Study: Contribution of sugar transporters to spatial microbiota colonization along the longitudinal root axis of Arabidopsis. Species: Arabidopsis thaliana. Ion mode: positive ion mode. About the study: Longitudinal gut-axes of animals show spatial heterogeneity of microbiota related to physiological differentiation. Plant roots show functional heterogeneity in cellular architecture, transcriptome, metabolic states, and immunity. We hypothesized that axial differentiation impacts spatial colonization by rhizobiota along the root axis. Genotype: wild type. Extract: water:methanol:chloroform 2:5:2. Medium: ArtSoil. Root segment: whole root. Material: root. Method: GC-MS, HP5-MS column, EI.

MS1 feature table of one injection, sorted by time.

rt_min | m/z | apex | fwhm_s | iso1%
13.13 | 134.046 | 4.5e3 | 3 | -
13.13 | 65.037 | 3.9e3 | 2 | -
13.13 | 151.042 | 3.4e3 | 2 | -
13.13 | 157.070 | 3.3e4 | 2 | -
13.13 | 100.029 | 2.6e4 | 2 | -
13.13 | 277.148 | 2.6e4 | 2 | 29
13.13 | 191.090 | 2.6e4 | 2 | 20
13.13 | 243.123 | 2.5e4 | 2 | 26
13.13 | 74.015 | 2.5e4 | 2 | -
13.13 | 203.103 | 2.0e4 | 1 | -
13.13 | 206.108 | 1.9e4 | 2 | -
13.13 | 131.064 | 1.5e4 | 1 | -
13.13 | 317.151 | 1.4e4 | 2 | 32
13.13 | 143.058 | 1.4e4 | 2 | -
13.13 | 229.113 | 1.2e4 | 2 | -
13.13 | 144.046 | 1.1e4 | 2 | -
13.13 | 115.045 | 9.4e3 | 2 | -
13.13 | 422.216 | 9.1e3 | 2 | 39
13.13 | 207.105 | 8.6e3 | 2 | 14
13.13 | 221.087 | 8.4e3 | 2 | -
13.13 | 104.055 | 8.3e3 | 2 | -
13.13 | 126.033 | 7.9e3 | 2 | -
13.13 | 99.021 | 7.4e3 | 2 | -
13.13 | 113.041 | 7.1e3 | 2 | -
13.13 | 150.053 | 5.4e3 | 2 | -
13.13 | 93.041 | 5.0e3 | 2 | -
13.13 | 207.034 | 4.6e3 | 3 | 23
13.13 | 72.038 | 4.4e3 | 2 | -
13.13 | 395.192 | 4.3e3 | 2 | 36
13.13 | 230.112 | 4.3e3 | 2 | -
13.13 | 175.060 | 4.3e3 | 2 | -
13.13 | 139.068 | 3.8e3 | 2 | -
13.13 | 83.057 | 3.6e3 | 2 | -
13.14 | 161.081 | 4.0e3 | 2 | -
13.14 | 174.113 | 9.8e3 | 2 | -
13.19 | 221.086 | 5.3e3 | 2 | 22
13.19 | 651.149 | 3.9e3 | 2 | 68
13.22 | 89.041 | 7.7e3 | 2 | -
13.23 | 392.175 | 1.0e4 | 2 | 35
13.23 | 302.125 | 7.5e3 | 2 | 23
